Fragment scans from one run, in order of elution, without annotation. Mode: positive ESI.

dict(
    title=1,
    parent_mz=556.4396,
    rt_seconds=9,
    mz=np.array([556.4363, 371.2263, 539.4125, 133.0865, 89.0626, 177.1132, 327.2029, 283.1826, 221.1423, 265.1649, 434.8867, 131.8503, 453.1902, 131.0727]),
    intensity=np.array([100, 34, 11, 8, 5, 5, 3, 3, 2, 2, 1, 1, 1, 1])
)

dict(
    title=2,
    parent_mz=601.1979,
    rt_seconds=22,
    mz=np.array([439.1455, 436.9856, 207.0919, 540.9721, 235.1023, 541.1042, 355.0268, 284.9748, 458.9516, 519.0204, 354.9873, 519.0661, 436.9585, 344.9860, 436.9386, 260.9369, 437.0175, 525.8894, 360.9651, 191.0036, 541.1324, 540.9323, 518.9557, 518.9677, 175.0320, 503.0988, 204.9707, 273.0199, 437.0857, 541.2250, 518.9930, 323.0362, 481.0564, 297.0976, 438.1437]),
    intensity=np.array([100, 51, 47, 39, 32, 21, 19, 18, 18, 17, 16, 15, 15, 14, 14, 14, 11, 11, 11, 11, 10, 10, 10, 10, 10, 10, 10, 10, 9, 9, 9, 9, 8, 8, 8])
)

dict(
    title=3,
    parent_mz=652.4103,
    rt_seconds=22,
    mz=np.array([652.4045, 635.3865, 554.8733, 554.8472, 554.9276, 390.9718, 592.2134, 112.9002, 150.9784, 592.9236, 554.0036, 133.0854, 635.3475, 428.9205, 221.1422, 278.8973, 218.9428, 114.8988, 166.9509, 346.9221, 136.9412, 294.8709, 376.9423, 316.9151]),
    intensity=np.array([100, 34, 15, 14, 13, 10, 9, 7, 7, 7, 7, 7, 6, 5, 4, 4, 3, 3, 3, 3, 3, 3, 1, 1])
)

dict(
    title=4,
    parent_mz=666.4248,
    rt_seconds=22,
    mz=np.array([666.4229, 649.3067, 155.0731, 649.3875, 420.9675, 606.9706, 606.1719, 300.9471, 605.2883, 568.8821, 217.1070, 133.0871, 173.0815, 360.9651, 433.1945, 649.3484, 334.1086, 568.2040, 538.8913, 530.9687, 502.9748, 486.1576, 444.1512, 389.1821, 376.9395, 166.9496, 649.4149, 136.9388, 464.9445, 404.8471, 360.9529, 330.9531, 147.0964]),
    intensity=np.array([100, 44, 5, 5, 4, 3, 3, 3, 3, 3, 2, 2, 2, 2, 2, 2, 2, 2, 2, 2, 2, 1, 1, 1, 1, 1, 1, 1, 1, 1, 1, 1, 1])
)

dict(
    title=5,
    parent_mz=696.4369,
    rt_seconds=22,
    mz=np.array([696.4332, 531.9937, 679.4069, 112.8991, 581.5421, 500.9178, 472.9493, 392.8956, 679.2380, 679.3888, 636.2266, 276.9004, 202.9631, 292.9316, 598.9405, 532.8550, 532.9463, 532.9724, 516.8785, 376.9354, 368.8652, 636.8611, 322.8865, 136.9395, 292.8676, 636.1910]),
    intensity=np.array([100, 36, 20, 20, 19, 17, 17, 15, 15, 15, 15, 13, 11, 10, 10, 9, 9, 9, 9, 8, 7, 7, 7, 7, 7, 5])
)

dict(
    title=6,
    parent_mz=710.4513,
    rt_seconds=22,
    mz=np.array([710.4507, 546.9547, 464.9505, 300.9416, 448.9704, 284.9716, 530.9794, 650.8959, 218.9443, 650.7752, 650.9481, 650.1633, 202.9686, 382.9521, 693.4338, 650.8220, 545.2350, 442.9755, 390.9648, 366.9845, 320.1078, 546.7637, 530.9620, 292.8869, 276.8992, 112.8976, 346.1982, 693.3976, 300.9631, 628.9334, 530.8207, 514.8525, 448.1923, 136.9386, 693.3512, 136.9536]),
    intensity=np.array([100, 32, 17, 10, 9, 9, 8, 5, 4, 4, 4, 4, 4, 4, 3, 3, 3, 3, 2, 2, 2, 2, 2, 2, 2, 2, 2, 2, 2, 1, 1, 1, 1, 1, 1, 1])
)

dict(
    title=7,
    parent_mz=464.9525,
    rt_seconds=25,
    mz=np.array([300.9480, 136.9398, 176.8721, 383.2035, 405.1269, 405.1610, 405.0417, 358.8088, 218.9464, 144.9245, 284.9724, 238.9955, 88.1114, 405.0573, 376.8628]),
    intensity=np.array([100, 55, 42, 31, 24, 24, 24, 23, 18, 14, 13, 12, 11, 8, 8])
)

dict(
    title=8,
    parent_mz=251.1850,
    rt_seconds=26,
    mz=np.array([149.0248, 191.1034, 59.0545, 205.1623, 177.0561, 117.0906, 209.1196, 193.0813, 233.1422, 107.0836, 193.1375, 233.1591, 102.1254, 167.1408, 123.1199, 91.0553, 205.1246, 190.9979, 174.0525, 163.1135, 57.0370, 124.0900, 117.0730, 109.1013, 205.1377, 195.0659, 169.1191, 149.1071, 138.0685, 95.0845, 88.1115]),
    intensity=np.array([100, 80, 31, 31, 25, 24, 23, 21, 16, 12, 11, 10, 9, 9, 8, 7, 7, 6, 6, 6, 5, 5, 5, 5, 3, 3, 3, 3, 3, 2, 2])
)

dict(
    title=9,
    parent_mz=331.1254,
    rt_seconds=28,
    mz=np.array([271.1030, 104.9939, 98.9845, 296.2293, 176.9913, 144.9932, 269.0833, 314.1589, 203.1038, 314.1382, 149.0215, 145.0016, 243.0693, 228.9957, 210.9953, 88.1171, 91.0546, 271.1457, 268.9769, 150.0286, 205.0892, 174.9932, 167.0422, 145.9954, 144.9807, 313.1440, 313.1740, 222.0984, 88.1101, 91.0606]),
    intensity=np.array([100, 65, 31, 26, 15, 14, 13, 13, 12, 11, 7, 7, 6, 6, 6, 6, 5, 5, 5, 5, 4, 4, 4, 4, 4, 4, 4, 3, 3, 2])
)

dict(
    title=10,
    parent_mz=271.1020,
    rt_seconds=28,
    mz=np.array([271.1038, 237.1521, 252.9423, 268.9788, 253.1769, 236.9543, 252.9691, 253.1376, 211.1826, 254.1762, 235.1646, 229.0065, 170.0820, 192.9864, 254.9339, 253.1079, 253.1904, 137.0645, 243.1344, 133.0801, 125.0636, 195.1448, 159.1318, 225.1844, 210.9939, 209.0895, 109.1027, 254.9463]),
    intensity=np.array([100, 40, 35, 33, 29, 25, 23, 15, 13, 12, 11, 11, 11, 10, 9, 9, 9, 9, 9, 8, 8, 8, 7, 5, 5, 5, 4, 3])
)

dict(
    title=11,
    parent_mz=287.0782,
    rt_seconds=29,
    mz=np.array([287.0804, 268.9823, 201.0853, 269.1495, 252.9384, 204.9347, 153.0860, 88.1104, 59.0633, 224.9102, 145.0997, 270.1577, 252.9558, 201.1057, 182.0887, 71.0477, 88.1155, 129.0712, 270.9645]),
    intensity=np.array([100, 97, 69, 35, 34, 31, 27, 25, 25, 24, 20, 18, 17, 15, 15, 14, 12, 12, 9])
)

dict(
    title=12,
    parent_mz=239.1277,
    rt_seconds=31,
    mz=np.array([163.0758, 105.0351, 59.0533, 77.0409, 197.0944, 179.1078, 157.1404, 95.0892, 123.0775, 221.1547, 221.1946, 123.0434, 222.1728, 221.1223, 180.9826, 98.9749, 84.0799, 121.1058, 117.0888, 105.0738, 89.0585, 79.0537]),
    intensity=np.array([100, 54, 13, 9, 7, 6, 5, 4, 4, 4, 3, 3, 2, 2, 2, 2, 2, 2, 2, 2, 1, 1])
)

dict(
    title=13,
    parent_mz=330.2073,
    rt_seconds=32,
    mz=np.array([330.2097, 149.0236, 313.1447, 295.2276, 91.0559, 277.2149, 205.0839, 313.2402, 144.9954, 267.1989, 98.9855, 257.0618, 256.1170, 270.1694, 259.2013, 313.1714, 159.1147, 269.9774, 295.1646, 179.1086, 270.0806, 270.1363, 165.1316, 239.0609, 239.0720, 239.1270, 231.2135, 229.0061, 151.1125, 327.9716, 313.2122, 312.2213, 295.1914, 195.1373, 65.0400, 212.0605]),
    intensity=np.array([100, 83, 75, 61, 57, 33, 29, 21, 12, 10, 9, 6, 6, 6, 6, 6, 6, 5, 5, 4, 4, 4, 4, 4, 4, 4, 4, 4, 4, 4, 3, 3, 3, 3, 3, 3])
)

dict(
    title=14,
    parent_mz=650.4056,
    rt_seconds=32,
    mz=np.array([650.4024, 219.1737, 415.2155, 119.0859, 437.1963, 432.2344, 135.0828, 590.1899, 203.1436, 281.1374, 236.1656, 438.2032, 236.1423, 203.1601]),
    intensity=np.array([100, 61, 21, 6, 4, 4, 2, 2, 2, 2, 1, 1, 1, 1])
)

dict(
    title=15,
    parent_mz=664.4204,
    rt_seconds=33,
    mz=np.array([233.1900, 664.4213, 437.1929, 415.2118, 438.1916, 119.0861, 217.1571, 250.1787, 250.1137, 432.2428, 662.2886, 182.0465, 281.1328, 135.0788, 250.1987, 250.1452]),
    intensity=np.array([100, 98, 24, 18, 4, 4, 3, 2, 1, 1, 1, 1, 1, 1, 1, 1])
)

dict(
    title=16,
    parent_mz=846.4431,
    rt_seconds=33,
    mz=np.array([415.2122, 432.2387, 846.4413, 119.0861, 281.1390, 135.0807, 295.1187, 397.2011]),
    intensity=np.array([100, 43, 21, 11, 6, 3, 2, 2])
)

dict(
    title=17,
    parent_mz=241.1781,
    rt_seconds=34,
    mz=np.array([98.9763, 180.9790, 241.1759, 140.0008, 209.0551, 159.0372, 158.9997, 159.0258, 200.0550, 181.0267, 150.0258, 149.0262, 165.0768, 223.1692, 181.1233, 153.0664, 223.0654, 54.9862, 209.0731, 131.0817, 105.0340, 224.1169, 209.1026, 200.0171, 200.0311, 199.1438, 71.9541, 140.0373, 55.0553, 95.0871, 152.0647, 85.0359, 58.0659, 224.1497, 205.1528, 181.1489]),
    intensity=np.array([100, 74, 45, 41, 29, 20, 19, 18, 17, 14, 13, 12, 10, 8, 7, 6, 6, 6, 6, 4, 4, 4, 4, 4, 4, 4, 3, 3, 3, 2, 2, 2, 2, 2, 2, 2])
)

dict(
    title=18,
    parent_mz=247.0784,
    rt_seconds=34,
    mz=np.array([247.0771, 91.0544, 155.0151, 65.0437, 109.0697, 121.0919, 168.9924, 83.0858, 133.0866, 92.0610]),
    intensity=np.array([100, 35, 21, 8, 4, 3, 2, 1, 1, 1])
)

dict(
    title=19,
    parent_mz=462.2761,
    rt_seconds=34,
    mz=np.array([462.2742, 417.2161, 119.0843, 120.0877, 416.2128, 135.0780, 136.0832, 445.2990, 445.2649, 283.1428, 121.0924, 429.0958, 137.0845, 445.1257, 445.3155, 107.0832, 129.0505, 283.1623, 281.1448, 130.0616, 445.1070, 429.0730, 400.9677, 341.0209, 325.0169, 282.1479, 121.1051, 104.0642]),
    intensity=np.array([100, 38, 16, 8, 8, 6, 5, 3, 3, 3, 2, 2, 2, 2, 2, 1, 1, 1, 1, 1, 1, 1, 1, 1, 1, 1, 1, 1])
)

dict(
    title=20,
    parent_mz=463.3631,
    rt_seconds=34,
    mz=np.array([463.3631, 88.1123, 418.2243, 376.2552, 285.1842, 120.0908, 119.0874, 136.0827, 445.2640, 403.1950, 289.2071, 297.1551, 446.2109, 342.0108, 121.0959, 446.1439, 135.0706, 135.0789, 267.1835]),
    intensity=np.array([100, 20, 9, 3, 3, 2, 2, 2, 1, 1, 1, 1, 1, 1, 1, 1, 1, 1, 1])
)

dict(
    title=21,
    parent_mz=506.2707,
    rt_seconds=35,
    mz=np.array([506.2733, 488.2720, 415.2030, 489.2343, 92.0688, 119.0806, 74.0613, 415.2292, 446.0664, 88.1164]),
    intensity=np.array([100, 31, 31, 25, 22, 12, 10, 8, 5, 4])
)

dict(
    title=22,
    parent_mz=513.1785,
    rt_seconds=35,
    mz=np.array([513.1754, 453.1519, 379.1092, 259.0581, 124.9896, 233.0465, 277.0764, 99.0921, 319.0900, 289.0766, 275.0511, 185.0079, 259.0789, 379.0892, 243.0681, 185.0197, 235.0626, 215.0415, 415.1975, 98.9740, 247.0651, 191.0359, 327.1918]),
    intensity=np.array([100, 24, 7, 5, 5, 4, 3, 3, 3, 2, 2, 2, 2, 1, 1, 1, 1, 1, 1, 1, 1, 1, 1])
)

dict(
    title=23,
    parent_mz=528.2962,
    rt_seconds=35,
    mz=np.array([528.2902, 415.2089, 119.0863, 468.1348, 281.1446, 135.0800, 114.0949, 468.1177, 334.0506, 466.6677, 114.0632, 526.5894, 394.0729, 394.0887, 386.9680, 88.1106, 519.8693, 204.0303, 260.0066, 85.0313, 250.1818, 56.0552, 204.0464]),
    intensity=np.array([100, 78, 32, 18, 12, 12, 12, 8, 7, 5, 5, 4, 3, 3, 3, 3, 3, 2, 2, 2, 1, 1, 1])
)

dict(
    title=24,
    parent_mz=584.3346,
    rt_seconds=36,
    mz=np.array([566.3207, 584.3344, 184.0718, 170.1301, 548.3116, 170.1637, 437.1855, 567.2144, 564.5317, 104.1068, 125.0005, 438.1739, 166.0611, 86.1091, 524.0677, 169.1346, 258.1097]),
    intensity=np.array([100, 43, 28, 10, 8, 4, 3, 2, 2, 2, 2, 2, 2, 1, 1, 1, 1])
)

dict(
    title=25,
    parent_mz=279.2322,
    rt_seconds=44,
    mz=np.array([98.9768, 159.0326, 158.9968, 149.0238, 201.0472, 279.2353, 219.0551, 219.0913, 219.0165, 177.0083, 54.9889, 67.0561, 173.0537, 205.0848, 183.0409, 251.1634, 177.0490, 121.0263, 109.1056, 88.1137, 147.1181, 77.0389, 158.0168, 154.0768, 171.0329, 137.1322, 79.0501, 133.0663, 95.0880, 129.0568, 223.1699, 81.0726, 261.2189, 173.1315]),
    intensity=np.array([100, 50, 48, 32, 30, 17, 16, 14, 5, 4, 4, 3, 3, 3, 2, 2, 2, 2, 2, 2, 2, 2, 1, 1, 1, 1, 1, 1, 1, 1, 1, 1, 1, 1])
)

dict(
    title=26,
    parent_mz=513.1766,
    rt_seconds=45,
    mz=np.array([513.1795, 453.1572, 379.1085, 319.0849, 233.0487, 215.0383, 289.0720, 185.0135, 245.0424, 275.0593, 124.9904, 259.0614, 229.0544, 217.0533, 496.1920, 154.9982, 167.0007, 191.0399, 328.2181, 271.0689, 511.5409, 241.0519, 247.0683, 136.9908, 415.2181, 327.1956, 231.0701, 187.0411, 140.9863, 471.1745, 98.9763, 110.9800]),
    intensity=np.array([100, 51, 10, 7, 4, 3, 3, 3, 3, 2, 2, 2, 2, 2, 2, 1, 1, 1, 1, 1, 1, 1, 1, 1, 1, 1, 1, 1, 1, 1, 1, 1])
)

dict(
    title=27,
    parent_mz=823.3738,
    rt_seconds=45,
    mz=np.array([437.1928, 823.3715, 409.1753, 435.8123]),
    intensity=np.array([100, 49, 19, 1])
)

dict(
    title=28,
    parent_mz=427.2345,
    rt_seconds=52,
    mz=np.array([427.2361, 59.0633, 367.2389, 307.1839, 367.0909, 327.9611, 344.9830, 312.9896, 101.1099, 387.9748, 409.3364, 324.0068, 315.1557, 306.9445, 268.9789, 100.1117, 385.0677, 211.0821, 367.1788, 367.2024, 355.8669, 329.9726, 315.9869, 312.9733, 293.0120, 262.9786, 88.1147, 185.1094, 409.2592, 385.0414, 385.2491, 368.1185, 367.1415, 363.3275, 159.0856, 323.0370]),
    intensity=np.array([100, 22, 14, 8, 6, 5, 4, 3, 3, 3, 2, 2, 2, 2, 2, 2, 2, 2, 2, 2, 2, 1, 1, 1, 1, 1, 1, 1, 1, 1, 1, 1, 1, 1, 1, 1])
)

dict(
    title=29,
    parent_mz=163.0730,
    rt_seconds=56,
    mz=np.array([163.0759, 77.0397, 105.0341, 103.1001, 51.0265, 105.0665, 161.0868, 103.0871, 61.0505]),
    intensity=np.array([100, 88, 73, 12, 10, 6, 5, 2, 2])
)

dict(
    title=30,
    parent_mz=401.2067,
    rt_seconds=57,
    mz=np.array([401.2070, 59.0622, 89.1175, 270.9807, 88.1168, 384.2824, 268.9762, 280.9220, 296.9631, 252.9726, 340.9756, 239.1247, 214.9508, 162.0987, 341.0994, 341.1541, 326.9717, 238.1643, 120.0848, 119.0862]),
    intensity=np.array([100, 92, 25, 20, 20, 19, 16, 13, 10, 9, 7, 6, 6, 5, 4, 4, 4, 3, 2, 2])
)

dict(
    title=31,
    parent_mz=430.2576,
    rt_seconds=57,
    mz=np.array([430.2527, 88.1135, 413.1906, 133.0647, 413.2095, 279.1219, 119.0851, 102.1294, 253.9760, 301.1680, 279.1429, 256.9594, 120.0882, 88.0761, 395.1768, 129.0530, 102.1406]),
    intensity=np.array([100, 77, 18, 17, 12, 10, 7, 5, 4, 3, 3, 3, 3, 3, 2, 2, 2])
)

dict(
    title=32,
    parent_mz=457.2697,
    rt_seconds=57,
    mz=np.array([59.0635, 337.2043, 88.1166, 268.9847, 423.2393, 180.9823, 161.1327, 345.9415, 397.2883, 440.2586, 353.1625, 198.9918, 397.1333, 440.2755, 398.1889, 291.1087, 113.1288, 398.2072, 397.1151, 88.1101, 318.9251, 135.0795, 177.1350]),
    intensity=np.array([100, 82, 37, 30, 30, 24, 22, 19, 17, 14, 13, 12, 11, 11, 10, 9, 7, 7, 7, 6, 6, 6, 4])
)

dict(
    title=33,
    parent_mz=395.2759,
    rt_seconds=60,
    mz=np.array([395.2768, 313.9865, 312.9857, 300.0132, 310.9846, 311.9696, 255.9829, 360.0611, 335.2242, 253.9928, 271.9815, 299.0040, 274.9340, 255.0067, 194.9818, 337.0991, 73.0481, 254.9470, 230.9486, 297.9279, 271.9728, 272.0001, 239.9478, 239.9747, 363.1640, 318.0293, 313.9586, 74.0498, 270.9757]),
    intensity=np.array([100, 47, 10, 9, 6, 5, 4, 4, 3, 3, 3, 3, 2, 2, 2, 2, 2, 2, 1, 1, 1, 1, 1, 1, 1, 1, 1, 1, 1])
)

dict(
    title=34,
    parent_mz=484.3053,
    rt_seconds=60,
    mz=np.array([484.3071, 88.1137, 386.9704, 411.2692, 263.1249, 328.9576, 397.2081, 467.3609, 88.0746, 397.1913, 119.0918, 449.3626, 424.1928, 328.9786, 312.9478, 413.3374, 100.1097, 333.2786, 89.0636, 69.0394, 467.0581, 449.3425, 431.0575, 344.9889]),
    intensity=np.array([100, 59, 19, 8, 8, 8, 6, 5, 3, 3, 3, 2, 2, 2, 2, 2, 1, 1, 1, 1, 1, 1, 1, 1])
)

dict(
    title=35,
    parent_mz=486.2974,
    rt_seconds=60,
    mz=np.array([469.1755, 88.1130, 383.1129, 388.9648, 235.0906, 149.0235, 469.1998, 469.3211, 388.9250, 297.0418, 433.3654, 89.1189, 451.3763, 199.0779, 100.1118]),
    intensity=np.array([100, 54, 53, 48, 36, 29, 25, 23, 19, 17, 16, 13, 13, 3, 2])
)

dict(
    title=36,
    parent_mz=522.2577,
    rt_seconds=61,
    mz=np.array([522.2532, 479.2149, 461.2011, 399.2316, 184.0751, 461.2336, 381.2447, 359.2578, 185.0774, 133.1010, 312.9927, 88.1085]),
    intensity=np.array([100, 45, 23, 11, 4, 3, 3, 2, 2, 2, 1, 1])
)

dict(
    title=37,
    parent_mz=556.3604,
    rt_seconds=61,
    mz=np.array([556.3615, 371.2297, 386.9818, 133.0876, 496.1931, 184.0757, 539.4279, 119.0847, 457.2773, 388.9592, 505.2444, 261.1074, 100.1139, 89.0588, 317.1721, 283.1801, 177.1091]),
    intensity=np.array([100, 35, 16, 14, 12, 11, 10, 9, 8, 7, 6, 6, 5, 3, 2, 1, 1])
)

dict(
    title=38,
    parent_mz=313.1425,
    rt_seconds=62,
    mz=np.array([149.0223, 91.0554, 205.0836, 91.0666, 310.9716, 215.1441, 65.0412, 310.9897, 73.0457, 296.1656, 296.2081, 239.0743, 205.1044, 73.0557, 296.9604, 187.1061]),
    intensity=np.array([100, 85, 50, 17, 9, 7, 7, 7, 6, 5, 3, 3, 3, 2, 2, 1])
)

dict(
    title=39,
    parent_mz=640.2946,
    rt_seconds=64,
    mz=np.array([640.2911, 580.2696, 524.2408, 341.1787, 244.2623, 521.1971, 477.1604, 104.1078, 272.2539, 477.1826, 282.0389, 162.9438, 461.1619, 638.2382, 477.2041, 518.1584, 519.1822]),
    intensity=np.array([100, 35, 11, 10, 5, 4, 3, 3, 2, 2, 1, 1, 1, 1, 1, 1, 1])
)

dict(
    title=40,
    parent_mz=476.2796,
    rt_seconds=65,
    mz=np.array([476.2756, 335.2581, 268.9822, 261.2250, 458.2641, 252.9921, 121.1034, 286.9936, 271.0030, 88.1166, 268.9675, 459.2897, 458.2437, 269.2308, 100.1133, 93.0678]),
    intensity=np.array([100, 45, 20, 14, 14, 10, 8, 7, 5, 3, 3, 2, 2, 2, 1, 1])
)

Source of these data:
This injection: run type: pooled QC
Project: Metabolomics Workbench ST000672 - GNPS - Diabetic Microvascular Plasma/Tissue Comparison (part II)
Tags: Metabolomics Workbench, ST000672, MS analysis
